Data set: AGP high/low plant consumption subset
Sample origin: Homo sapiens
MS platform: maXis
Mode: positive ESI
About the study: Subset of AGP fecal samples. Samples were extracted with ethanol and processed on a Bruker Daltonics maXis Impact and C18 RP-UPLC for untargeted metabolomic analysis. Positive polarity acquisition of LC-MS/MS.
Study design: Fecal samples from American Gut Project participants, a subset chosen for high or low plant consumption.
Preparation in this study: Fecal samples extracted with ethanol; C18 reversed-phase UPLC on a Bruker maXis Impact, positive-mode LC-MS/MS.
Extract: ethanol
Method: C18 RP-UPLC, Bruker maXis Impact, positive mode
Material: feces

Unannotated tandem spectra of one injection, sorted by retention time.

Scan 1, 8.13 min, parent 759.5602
121.1029,1 156.0978,1 171.1254,1 255.2240,1 283.2643,17 284.2641,5
311.2939,3 312.2874,2 367.3607,2 368.3634,6 701.5009,1 756.6080,1
757.5421,5 759.5618,100

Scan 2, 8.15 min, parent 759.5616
184.0732,1 283.2647,15 284.2636,4 285.2673,1 311.2942,2 323.2684,1
367.3601,3 368.3609,4 421.2459,1 456.4564,1 697.5952,1 756.6240,1
757.5536,2 759.5604,100

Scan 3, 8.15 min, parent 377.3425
79.0549,7 84.0794,10 95.0802,11 121.0999,4 157.1028,8 171.1155,8
183.2150,4 279.2307,10 359.3413,9 377.3384,100

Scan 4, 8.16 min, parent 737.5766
87.0465,3 89.0581,5 95.0871,2 117.0936,3 133.0857,11 135.1168,3
177.1097,5 299.0729,2 311.2965,4 367.3578,100 368.3602,27 369.3570,2
411.3750,2 415.0570,3

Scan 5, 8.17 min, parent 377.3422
83.0865,8 85.1040,11 89.0584,8 109.0972,18 112.0743,18 124.0552,14
155.0809,9 167.0780,11 175.1415,10 205.1046,11 227.2125,11 266.1951,10
294.2435,10 377.3426,100

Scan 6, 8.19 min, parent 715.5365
87.0450,1 123.1177,1 133.1031,2 215.1794,1 308.2998,1 311.2980,3
367.3538,2 368.3596,3 369.3641,1 414.3008,8 415.3026,2 430.2975,1
713.5184,7 715.5351,100

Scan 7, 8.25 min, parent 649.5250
89.0607,3 95.0870,2 133.0853,9 135.1169,2 177.1100,2 185.1321,2
264.2681,15 265.2712,2 367.3579,100 368.3599,33 369.3650,5 630.6214,8
631.6250,3 647.4521,4

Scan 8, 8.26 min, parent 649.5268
89.0591,3 133.0855,4 143.1075,2 252.2737,4 264.2693,20 265.2687,4
282.2767,3 283.2720,2 367.3577,100 368.3612,23 630.6165,5 631.6197,4
632.6143,3 647.4507,3

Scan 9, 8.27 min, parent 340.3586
83.0549,8 85.1027,7 88.0772,8 116.1066,5 119.0851,5 123.1224,8
125.1306,6 128.1027,5 159.1145,6 242.2357,5 268.2631,8 322.3602,5
338.3412,16 340.3576,100

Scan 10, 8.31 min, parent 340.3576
86.1064,4 102.0906,3 109.1113,4 111.1161,5 114.0932,4 116.1019,3
135.1191,5 145.1045,4 207.2112,3 249.1480,3 256.2661,5 321.3118,9
338.3388,10 340.3572,100

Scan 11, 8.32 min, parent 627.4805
89.0630,1 97.1020,1 101.9678,1 121.1023,1 143.0794,2 179.1798,1
232.2213,1 349.2666,2 367.3575,1 404.7678,1 609.5519,1 624.3900,2
625.4694,5 627.4815,100

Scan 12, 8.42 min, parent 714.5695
95.0858,4 109.1018,5 133.0995,4 147.1173,5 149.1313,5 211.1511,5
255.2306,12 283.2637,66 284.2669,12 311.2957,16 339.2676,10 414.3015,100
415.3011,27 430.2970,5

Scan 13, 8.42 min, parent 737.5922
99.0819,1 117.0894,4 143.1039,2 165.0934,2 175.1339,3 197.1176,1
199.1314,4 215.1260,1 283.2662,4 284.2662,2 481.3459,2 734.4783,1
735.5275,2 737.5920,100

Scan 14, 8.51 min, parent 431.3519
95.0863,4 98.9844,100 137.0593,9 151.0751,6 165.0560,5 165.0920,31
166.0922,6 167.0703,22 177.0920,8 191.1053,8 193.0888,4 207.1008,4
429.3738,43 431.3504,32

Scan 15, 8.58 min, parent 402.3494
108.0585,5 123.0466,4 136.0529,18 137.0609,53 138.0665,19 145.0992,3
149.0562,7 149.0924,5 150.0618,4 159.0819,3 163.0733,7 165.0956,3
177.0896,35 402.3494,100

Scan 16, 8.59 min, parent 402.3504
107.0489,2 121.0664,4 123.0434,2 136.0520,8 137.0596,38 138.0663,12
149.0583,3 149.0991,2 150.0677,2 163.0742,4 177.0924,23 178.0966,3
191.1047,3 402.3488,100

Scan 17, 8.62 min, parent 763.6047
87.0439,3 117.0901,2 171.1011,2 175.1348,1 184.0619,2 199.1331,2
199.1877,1 233.1736,2 309.2796,23 310.2814,3 311.2907,5 312.2926,2
760.6656,1 763.6075,100

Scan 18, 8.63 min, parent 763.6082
79.0547,2 81.0708,2 111.1188,1 117.0910,2 149.1358,3 197.1177,2
227.2072,1 283.2681,2 284.2680,1 309.2796,41 310.2776,5 311.2956,4
507.3665,1 763.6053,100

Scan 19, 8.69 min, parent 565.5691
83.0866,13 247.2420,11 264.2688,42 265.2646,21 281.2967,22 282.2802,89
283.2816,30 299.3059,44 309.3283,13 310.3111,100 311.3153,23 327.3381,33
544.5049,10 565.5638,44

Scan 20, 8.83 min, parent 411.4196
79.0676,11 83.0984,9 97.0777,39 109.0785,41 119.1067,8 121.1172,7
123.0986,14 133.1232,8 151.0962,22 191.1296,11 282.2375,7 300.2821,11
409.3733,9 411.4192,100

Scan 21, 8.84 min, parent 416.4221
95.0988,4 122.0891,7 123.0971,4 135.1014,3 150.0888,26 151.0963,100
152.1014,7 164.1048,5 165.1128,5 173.1191,4 177.1156,8 191.1328,14
205.1488,5 416.4209,70

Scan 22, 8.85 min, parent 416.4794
121.0984,3 122.1069,5 123.1135,9 124.1188,3 135.1183,3 150.1093,8
151.1169,100 152.1231,11 164.1276,3 177.1383,10 191.1601,18 192.1628,3
205.1785,6 416.4802,94

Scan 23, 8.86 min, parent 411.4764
79.0768,9 93.0960,7 97.0919,43 97.1246,9 98.0961,8 109.0959,54
121.0990,9 123.1164,17 123.1503,10 151.1188,55 299.3126,14 313.3426,13
393.4595,7 411.4789,100

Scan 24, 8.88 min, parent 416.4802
122.1056,5 123.1142,11 135.1193,2 149.1374,2 150.1089,14 151.1176,100
152.1225,14 159.1215,2 162.1112,2 177.1396,7 191.1599,18 205.1806,6
219.1994,2 416.4796,100

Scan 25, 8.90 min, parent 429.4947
97.1286,16 121.1342,17 135.1568,22 145.1446,12 159.1596,13 165.1371,82
173.1777,12 175.1222,12 177.1402,19 191.1579,14 205.1764,36 386.4505,16
427.5185,17 429.4973,100

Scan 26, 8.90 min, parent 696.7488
76.0615,16 81.0944,9 109.1312,10 121.1353,10 133.1389,9 147.1576,12
161.1779,20 189.2167,10 201.2182,16 321.3519,9 339.3623,24 414.4145,100
415.4187,45 693.7594,10

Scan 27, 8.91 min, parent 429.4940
95.1127,12 137.0948,10 149.1402,12 163.1535,18 165.1361,85 175.1585,10
177.1418,13 187.1596,12 191.1586,16 205.1814,24 215.1978,13 219.1984,15
427.5233,17 429.4912,100

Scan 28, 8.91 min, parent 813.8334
115.1439,3 117.1230,4 157.1486,5 227.2644,11 228.2685,5 256.3052,4
283.3455,12 284.3477,3 302.3336,3 311.3539,3 311.3801,5 511.6553,3
535.4180,4 813.8356,100

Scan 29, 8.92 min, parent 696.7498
76.0600,6 135.1536,6 147.1561,7 158.1281,8 161.1750,9 175.1985,8
187.1997,5 321.3489,9 339.3625,13 414.4156,100 415.4198,35 416.4287,5
693.7571,9 694.7575,6

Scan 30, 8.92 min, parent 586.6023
87.0698,11 147.1586,11 170.0849,12 226.1618,12 250.1352,31 306.2097,35
362.2890,50 418.3680,67 419.3679,23 474.4438,48 475.4501,16 530.5268,58
531.5315,28 586.6014,100

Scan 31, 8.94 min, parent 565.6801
81.0944,26 95.1148,32 97.1297,27 109.1322,47 121.1366,29 131.1218,26
133.1305,20 195.2348,24 247.3120,21 265.3278,100 283.3525,60 546.6780,93
547.6747,28 550.6677,27

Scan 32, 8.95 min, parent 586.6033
97.1283,5 133.1353,5 230.1638,6 250.1347,18 306.2105,11 362.2902,31
363.2946,6 418.3657,44 419.3694,11 474.4455,46 475.4535,9 530.5245,82
531.5319,28 586.6029,100

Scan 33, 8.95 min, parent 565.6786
81.0936,37 83.1093,37 123.1523,21 135.1526,14 149.1745,25 265.3261,100
266.3286,22 283.3436,56 300.3716,27 326.3633,17 546.6815,49 547.6735,23
550.6736,26 552.6835,32

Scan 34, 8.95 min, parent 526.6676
81.0962,14 83.1097,7 95.1120,9 99.0096,11 123.1559,13 133.1251,9
188.1938,8 355.4344,8 482.5675,8 508.6515,100 509.6609,19 510.6514,7
523.6074,7 526.6683,39

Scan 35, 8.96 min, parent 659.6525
109.1164,10 135.1355,12 163.1703,16 177.1873,12 195.1646,11 231.2432,12
247.2760,13 265.2890,33 283.3027,100 284.3042,13 323.3198,12 341.3315,17
359.3451,93 360.3495,32

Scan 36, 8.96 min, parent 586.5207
97.1106,20 159.1430,19 170.0630,18 174.0529,30 250.0995,37 306.1696,36
307.1719,18 362.2383,62 418.3076,83 419.3066,24 474.3779,67 530.4482,82
531.4594,25 586.5207,100

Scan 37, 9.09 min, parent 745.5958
89.0571,2 135.0817,2 163.1467,2 198.2269,2 255.2292,2 283.2641,2
309.2739,2 311.2892,4 312.3005,3 408.3110,2 463.3459,3 468.8325,2
743.5822,2 745.5947,100

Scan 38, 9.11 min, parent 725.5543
89.0627,2 131.0916,1 165.0957,2 309.2800,100 310.2815,24 311.2956,22
312.3016,4 335.1657,2 336.1808,2 389.2185,2 457.2693,2 722.6074,1
723.5714,9 725.5562,58

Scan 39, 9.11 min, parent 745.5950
81.0716,2 101.0593,4 101.0959,3 117.0905,6 129.0887,2 165.1653,2
186.0779,4 188.0963,2 204.0812,3 225.1698,2 283.2665,5 311.2950,11
312.2991,4 745.5984,100

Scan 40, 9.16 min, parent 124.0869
83.0590,8 124.0871,100

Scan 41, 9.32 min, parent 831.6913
255.2338,1 283.2629,100 284.2658,20 285.2653,1 311.2943,96 312.2973,16
313.2981,1

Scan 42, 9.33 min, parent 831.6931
283.2640,100 284.2658,17 285.2685,3 311.2953,93 312.2987,20 313.3040,2
327.2891,1 355.3185,1

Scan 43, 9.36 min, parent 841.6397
228.2028,1 255.2291,3 256.2302,1 283.2639,1 284.2653,2 311.2959,2
613.4413,1 837.6875,3 838.5965,1 838.6947,1 839.6799,1 841.6371,100

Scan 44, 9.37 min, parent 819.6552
227.2004,20 228.2042,5 254.2190,2 255.2317,100 256.2349,18 257.2410,3
283.2623,70 284.2667,18 311.2964,23 312.2970,5 314.2962,2 384.2371,2
387.3145,4 795.5647,2

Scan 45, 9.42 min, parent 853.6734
283.2597,1 284.2665,1 285.2668,1 311.2925,2 312.2966,2 849.7349,1
853.6706,100

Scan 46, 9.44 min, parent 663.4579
251.0482,10 327.0804,34 383.1421,32 384.1455,6 439.2053,48 440.2078,11
495.2689,53 496.2721,22 551.3314,31 552.3352,13 607.3947,78 608.3965,35
609.4021,9 663.4566,100

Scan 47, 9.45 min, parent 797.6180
195.1511,2 255.2314,3 256.2333,1 284.2671,3 312.3043,1 424.7386,1
425.3333,1 442.8250,1 683.4645,1 773.9163,1 793.6750,2 794.6498,2
795.5391,1 797.6150,100

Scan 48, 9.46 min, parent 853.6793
283.2669,1 284.2702,1 311.2941,2 312.2982,2 569.4111,1 597.4356,1
849.7256,1 851.6555,1 853.6791,100

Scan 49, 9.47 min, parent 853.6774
283.2640,2 311.2990,1 312.3096,1 554.3903,1 569.4216,1 572.4319,1
711.4341,1 777.3817,1 834.6841,1 849.7247,1 850.7430,2 851.5313,1
853.6759,100

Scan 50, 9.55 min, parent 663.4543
251.0453,23 252.2658,21 264.2635,18 327.0796,50 383.1398,64 439.2030,100
440.2096,21 495.2643,66 496.2728,35 551.3268,28 607.3934,56 608.3954,43
660.4814,16 663.4597,62

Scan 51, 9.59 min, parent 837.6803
99.0806,1 256.2552,1 266.9726,1 282.2561,1 297.2703,1 311.2917,1
312.3075,1 683.1694,1 832.3455,1 833.7408,2 834.7088,1 835.5771,1
835.6607,2 837.6821,100

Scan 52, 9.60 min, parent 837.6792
123.1185,1 311.2934,2 312.2975,2 339.3188,1 430.2993,1 553.4107,1
554.4219,1 596.4642,1 698.0389,1 833.7263,3 834.7120,2 835.6589,2
835.7449,1 837.6817,100

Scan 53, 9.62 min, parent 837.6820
232.1171,1 311.2977,2 312.2978,1 540.9709,1 553.4074,1 721.5400,1
753.5793,1 833.4457,1 833.6335,1 833.7311,2 834.7137,3 835.5831,1
835.6719,4 837.6822,100

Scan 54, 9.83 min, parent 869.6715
255.2236,1 283.2589,2 415.3625,2 459.2331,2 460.2225,1 533.2537,2
592.2858,2 593.2725,3 594.2773,3 828.1910,1 865.7237,2 866.6777,2
867.7088,2 869.6696,100

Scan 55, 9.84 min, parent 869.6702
283.2655,1 375.1671,1 415.2048,1 460.2272,1 517.2234,1 533.2578,4
592.2706,2 593.2729,4 818.6010,1 865.7314,3 866.7391,2 867.6886,2
867.9996,1 869.6741,100

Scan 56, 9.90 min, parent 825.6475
170.1211,1 202.0668,1 255.2358,1 279.1696,1 283.2629,2 284.2692,1
285.2714,1 311.3014,1 316.2011,1 646.6140,1 817.3336,1 821.6602,2
823.6932,1 825.6446,100

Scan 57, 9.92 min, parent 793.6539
179.1022,2 184.1367,1 211.1970,1 311.1657,1 389.8936,1 485.5264,1
509.3827,2 687.9042,1 714.7126,1 772.6410,1 790.9312,1 791.5536,2
791.6266,8 793.6501,100

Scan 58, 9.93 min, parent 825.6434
283.2628,4 284.2659,2 569.4044,1 821.6959,1 822.6885,1 823.6676,1
825.6438,100

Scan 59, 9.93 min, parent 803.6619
255.2338,13 256.2405,2 283.2638,100 284.2660,18 285.2666,2 311.2935,17
312.2992,4

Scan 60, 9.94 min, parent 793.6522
283.2603,1 311.2963,1 312.2979,2 509.3654,1 747.4998,1 789.5515,1
790.7020,1 791.5527,2 791.6332,4 793.6539,100

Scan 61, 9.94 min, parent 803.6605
255.2316,20 256.2343,4 283.2632,100 284.2675,21 285.2680,1 311.2944,21
312.3005,3

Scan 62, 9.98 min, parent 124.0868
123.0892,10 124.0882,100

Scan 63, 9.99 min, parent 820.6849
89.0560,1 175.1308,2 255.2311,22 256.2355,4 283.2633,100 284.2661,26
285.2695,4 311.2971,19 312.2939,5 569.3972,1 816.7405,3 817.7328,5
818.7581,2 820.6840,30

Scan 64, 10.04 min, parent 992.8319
283.2623,2 309.0832,1 309.2822,1 311.2307,1 311.2950,100 312.2987,20
313.2992,3 339.3232,2 355.3256,2 443.3744,2 444.3814,1 989.7496,1
992.8328,27

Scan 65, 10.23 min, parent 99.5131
79.9968,10 87.0033,8 88.0048,46 92.9468,14 97.0101,100

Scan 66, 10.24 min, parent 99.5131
74.9384,2 77.9997,2 87.0053,5 88.0055,22 88.0260,1 89.0019,4
92.9475,2 94.9558,2 95.0096,1 96.0096,4 97.0105,100 97.0954,2
98.0087,8

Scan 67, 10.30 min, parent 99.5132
74.9395,3 77.9991,9 78.9992,5 87.0051,100 88.0066,19 88.0554,2
89.0031,8 90.9472,5 96.0097,93 96.9328,2 97.0103,71 97.9681,1
98.0071,7

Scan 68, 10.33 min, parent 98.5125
77.9979,5 86.0080,21 86.9292,2 87.0057,53 88.0064,7 88.9519,3
90.9478,7 95.0119,7 96.0097,100 96.0644,7 97.0078,22

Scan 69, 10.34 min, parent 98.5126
86.0056,10 87.0047,16 94.0308,8 95.0139,7 96.0106,100 97.0104,23

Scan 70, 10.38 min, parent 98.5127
86.0064,12 87.0052,100 95.9484,10 96.0095,70

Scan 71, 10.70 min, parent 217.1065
87.9571,12 113.9601,15 135.9444,21 143.0701,14 148.9928,12 155.9724,10
175.9782,15 176.9773,18 192.9609,5 194.9878,9 217.1064,100

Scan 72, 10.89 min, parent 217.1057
110.9113,13 114.9756,13 134.9741,13 135.9460,10 140.9885,19 151.9394,7
153.9559,11 157.9607,12 163.9800,12 169.9488,13 174.9556,11 175.9821,18
182.9805,12 217.1058,100

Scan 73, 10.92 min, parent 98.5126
84.9469,6 86.0096,9 87.0067,62 90.9480,7 95.0109,15 95.0278,9
96.0092,100

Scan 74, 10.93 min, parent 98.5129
86.0090,10 87.0044,97 95.0128,15 96.0106,100

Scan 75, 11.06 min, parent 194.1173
108.9582,12 109.9258,10 119.9607,8 133.0854,6 135.0437,23 136.0490,8
136.9742,8 165.9789,3 168.9205,8 194.1196,100

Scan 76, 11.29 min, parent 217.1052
99.0820,83 107.0530,87 114.9757,100 131.0604,80 135.9249,92 148.9542,80
150.9636,30 151.9372,72 158.9736,65 171.9487,63 174.9536,100 177.8620,65

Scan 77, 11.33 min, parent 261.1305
113.0587,9 124.1134,9 134.0703,9 183.9722,7 189.1343,8 200.1469,7
215.9066,10 249.9350,9 261.1288,100

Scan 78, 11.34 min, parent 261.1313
111.9337,10 149.9458,12 149.9836,8 170.9384,9 219.9391,11 261.1286,100

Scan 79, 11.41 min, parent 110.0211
86.0095,18 87.0056,100 93.8634,3 96.0096,27

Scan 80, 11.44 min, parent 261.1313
125.9790,11 129.0671,11 141.0877,8 204.0765,13 236.9887,12 259.1076,5
261.1309,100

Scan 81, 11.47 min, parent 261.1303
96.0827,10 163.9749,8 170.9143,10 171.1214,15 182.1573,10 236.8775,15
237.2040,9 256.9518,7 261.1307,100

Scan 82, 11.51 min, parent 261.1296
80.9479,9 135.0020,6 158.1027,4 166.0854,2 183.1172,6 187.0897,6
254.8889,6 255.9179,9 261.1317,100

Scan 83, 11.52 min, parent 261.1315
115.9634,5 123.0801,8 123.8985,5 125.9533,4 186.1297,7 208.8805,9
219.8751,6 229.1404,9 236.0696,11 261.1300,100

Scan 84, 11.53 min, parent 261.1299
83.0839,8 95.0888,7 135.0749,6 191.1369,6 208.8860,6 213.9601,6
258.8830,3 259.1158,8 261.1306,100

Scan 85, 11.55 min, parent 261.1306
79.0555,17 119.0853,10 145.0734,10 206.9789,7 229.1474,5 244.0385,5
261.1299,100

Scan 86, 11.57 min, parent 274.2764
113.9620,12 149.9420,13 227.1976,12 233.9894,5 266.1923,10 274.2735,100

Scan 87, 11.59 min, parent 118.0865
117.5499,4 118.0856,100 118.1389,14

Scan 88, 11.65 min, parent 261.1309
107.0832,11 147.1096,8 226.8839,9 249.9094,8 259.1086,8 261.1299,100

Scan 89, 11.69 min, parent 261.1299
97.0645,14 165.0381,5 244.1238,7 261.1325,100

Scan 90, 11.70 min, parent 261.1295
171.1053,22 174.0920,18 259.1154,100

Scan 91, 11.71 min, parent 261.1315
161.9101,4 188.0795,8 242.8817,6 254.8704,5 259.1218,11 261.1318,100
